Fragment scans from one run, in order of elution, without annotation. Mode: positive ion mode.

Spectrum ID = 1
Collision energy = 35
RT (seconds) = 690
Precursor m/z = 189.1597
m/z & norm. int. \\
59.9960 & 203 \\
83.9629 & 77 \\
130.0160 & 999 \\

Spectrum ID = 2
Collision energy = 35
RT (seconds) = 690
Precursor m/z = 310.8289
m/z & norm. int. \\
174.9318 & 32 \\
212.8482 & 999 \\
227.0878 & 49 \\
292.8617 & 986 \\

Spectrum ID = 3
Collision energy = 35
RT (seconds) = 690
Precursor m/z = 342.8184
m/z & norm. int. \\
208.9936 & 66 \\
214.9281 & 98 \\
251.8647 & 43 \\
258.1341 & 45 \\
258.9635 & 48 \\
296.2077 & 98 \\
296.8671 & 101 \\
314.3730 & 67 \\
324.1573 & 999 \\
325.1217 & 79 \\

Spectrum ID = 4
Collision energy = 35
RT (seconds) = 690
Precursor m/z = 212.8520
m/z & norm. int. \\
153.0500 & 33 \\
166.0325 & 27 \\
167.0576 & 23 \\
194.8228 & 434 \\
196.0595 & 999 \\

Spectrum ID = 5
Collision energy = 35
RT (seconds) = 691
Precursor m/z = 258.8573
m/z & norm. int. \\
123.0083 & 62 \\
166.9813 & 54 \\
173.9801 & 51 \\
174.9006 & 355 \\
213.1264 & 999 \\
227.2870 & 69 \\
227.9771 & 971 \\
228.9770 & 97 \\
231.2263 & 51 \\
241.1835 & 98 \\

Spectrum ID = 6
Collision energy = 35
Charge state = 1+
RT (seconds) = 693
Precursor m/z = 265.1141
m/z & norm. int. \\
122.0881 & 121 \\
132.9662 & 999 \\
144.0050 & 53 \\
219.0433 & 94 \\
235.0162 & 70 \\
247.0124 & 29 \\

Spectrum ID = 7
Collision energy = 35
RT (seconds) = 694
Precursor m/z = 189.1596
m/z & norm. int. \\
59.9855 & 203 \\
74.0091 & 32 \\
84.0579 & 78 \\
116.0742 & 35 \\
129.9893 & 999 \\
144.0310 & 50 \\
158.0861 & 34 \\
171.0906 & 42 \\
172.0975 & 80 \\

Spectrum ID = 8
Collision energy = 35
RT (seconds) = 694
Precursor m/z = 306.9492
m/z & norm. int. \\
174.8074 & 286 \\
208.9983 & 999 \\
214.9946 & 162 \\
288.1485 & 156 \\
289.0541 & 92 \\

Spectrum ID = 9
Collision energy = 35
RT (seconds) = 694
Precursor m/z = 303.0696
m/z & norm. int. \\
122.8875 & 124 \\
170.9408 & 370 \\
186.0202 & 203 \\
198.1259 & 112 \\
213.8430 & 117 \\
242.1544 & 240 \\
258.1675 & 144 \\
259.1532 & 148 \\
285.1805 & 783 \\
286.1750 & 999 \\

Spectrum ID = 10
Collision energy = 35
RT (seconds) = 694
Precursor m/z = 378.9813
m/z & norm. int. \\
133.0077 & 42 \\
174.9419 & 65 \\
208.9893 & 999 \\
216.9578 & 25 \\
247.1078 & 89 \\
360.1725 & 42 \\
361.1714 & 110 \\

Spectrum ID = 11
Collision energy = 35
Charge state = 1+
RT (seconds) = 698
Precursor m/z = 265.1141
m/z & norm. int. \\
122.0079 & 129 \\
133.0584 & 999 \\
144.0076 & 74 \\
219.1129 & 179 \\
234.9646 & 25 \\
236.9932 & 26 \\
247.1740 & 75 \\

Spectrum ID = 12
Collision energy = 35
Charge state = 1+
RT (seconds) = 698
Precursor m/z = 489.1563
m/z & norm. int. \\
312.2204 & 272 \\
313.0954 & 331 \\
342.0362 & 111 \\
357.0280 & 705 \\
358.0948 & 94 \\
374.1454 & 99 \\
397.1681 & 126 \\
470.3304 & 191 \\
471.2161 & 999 \\
472.1447 & 378 \\

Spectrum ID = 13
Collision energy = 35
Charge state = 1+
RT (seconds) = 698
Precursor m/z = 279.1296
m/z & norm. int. \\
147.0467 & 579 \\
149.1829 & 210 \\
181.0492 & 70 \\
204.8984 & 152 \\
213.2655 & 87 \\
215.0990 & 81 \\
233.0445 & 156 \\
259.2169 & 165 \\
260.1775 & 115 \\
261.2132 & 999 \\

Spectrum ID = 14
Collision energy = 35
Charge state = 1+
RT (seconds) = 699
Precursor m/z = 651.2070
m/z & norm. int. \\
320.9739 & 200 \\
405.2012 & 88 \\
474.3027 & 221 \\
475.2414 & 255 \\
505.0198 & 317 \\
519.1896 & 999 \\
520.4619 & 99 \\
559.1535 & 192 \\
561.0391 & 105 \\
591.2245 & 240 \\

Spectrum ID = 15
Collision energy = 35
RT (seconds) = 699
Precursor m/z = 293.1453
m/z & norm. int. \\
129.9131 & 67 \\
146.9563 & 999 \\
262.9988 & 57 \\
275.1740 & 84 \\

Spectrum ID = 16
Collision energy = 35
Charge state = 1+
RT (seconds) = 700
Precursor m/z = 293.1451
m/z & norm. int. \\
130.0223 & 77 \\
146.9661 & 999 \\
275.1949 & 36 \\

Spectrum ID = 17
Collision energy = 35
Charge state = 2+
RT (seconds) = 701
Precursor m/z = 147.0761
m/z & norm. int. \\
129.9490 & 999 \\

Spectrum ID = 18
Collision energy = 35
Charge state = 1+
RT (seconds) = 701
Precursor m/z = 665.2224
m/z & norm. int. \\
482.1957 & 378 \\
519.1989 & 999 \\
533.0417 & 536 \\
585.3250 & 660 \\
591.3099 & 541 \\
647.1051 & 197 \\

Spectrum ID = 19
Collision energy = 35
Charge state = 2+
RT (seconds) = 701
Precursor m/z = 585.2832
m/z & norm. int. \\
381.1192 & 712 \\
513.1368 & 999 \\
567.1179 & 464 \\

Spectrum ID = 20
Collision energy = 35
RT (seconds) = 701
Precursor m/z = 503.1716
m/z & norm. int. \\
147.2119 & 469 \\
357.3474 & 999 \\
402.9029 & 559 \\
405.0929 & 328 \\

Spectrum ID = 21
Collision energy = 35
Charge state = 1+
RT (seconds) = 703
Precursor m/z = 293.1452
m/z & norm. int. \\
130.0241 & 72 \\
147.0029 & 999 \\

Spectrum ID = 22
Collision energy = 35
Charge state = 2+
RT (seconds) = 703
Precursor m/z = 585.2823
m/z & norm. int. \\
567.0322 & 999 \\
568.1104 & 800 \\

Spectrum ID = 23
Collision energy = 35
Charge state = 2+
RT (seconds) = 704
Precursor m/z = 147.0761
m/z & norm. int. \\
129.9606 & 999 \\

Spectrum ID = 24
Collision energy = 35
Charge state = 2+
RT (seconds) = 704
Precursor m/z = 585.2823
m/z & norm. int. \\
401.0901 & 246 \\
423.0480 & 150 \\
424.2871 & 999 \\

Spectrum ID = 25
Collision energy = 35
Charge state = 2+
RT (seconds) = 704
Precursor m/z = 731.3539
m/z & norm. int. \\
1388.5892 & 999 \\

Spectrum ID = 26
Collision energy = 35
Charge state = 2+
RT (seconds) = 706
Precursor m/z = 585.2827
m/z & norm. int. \\
567.2925 & 999 \\

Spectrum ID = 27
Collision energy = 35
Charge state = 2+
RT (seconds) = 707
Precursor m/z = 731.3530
m/z & norm. int. \\
567.1666 & 321 \\
585.1676 & 918 \\
825.2249 & 999 \\

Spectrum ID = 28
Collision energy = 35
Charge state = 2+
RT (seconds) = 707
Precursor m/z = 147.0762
m/z & norm. int. \\
129.9818 & 999 \\

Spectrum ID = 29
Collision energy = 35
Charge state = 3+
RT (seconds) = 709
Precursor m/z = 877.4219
m/z & norm. int. \\
598.8497 & 999 \\

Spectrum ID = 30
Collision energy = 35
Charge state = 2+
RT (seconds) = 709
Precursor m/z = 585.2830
m/z & norm. int. \\
289.4177 & 210 \\
437.7594 & 87 \\
568.1355 & 641 \\
1085.6456 & 999 \\

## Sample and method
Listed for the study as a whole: Petroselinum crispum, blank sample
MS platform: LTQ-FT (Thermo Fisher Scientific)
Sample: cultivar: Paramount; treatment: cultivation shelf grown, 34S labeled; organism: Petroselinum crispum
Project: LC-MS analysis of parsley
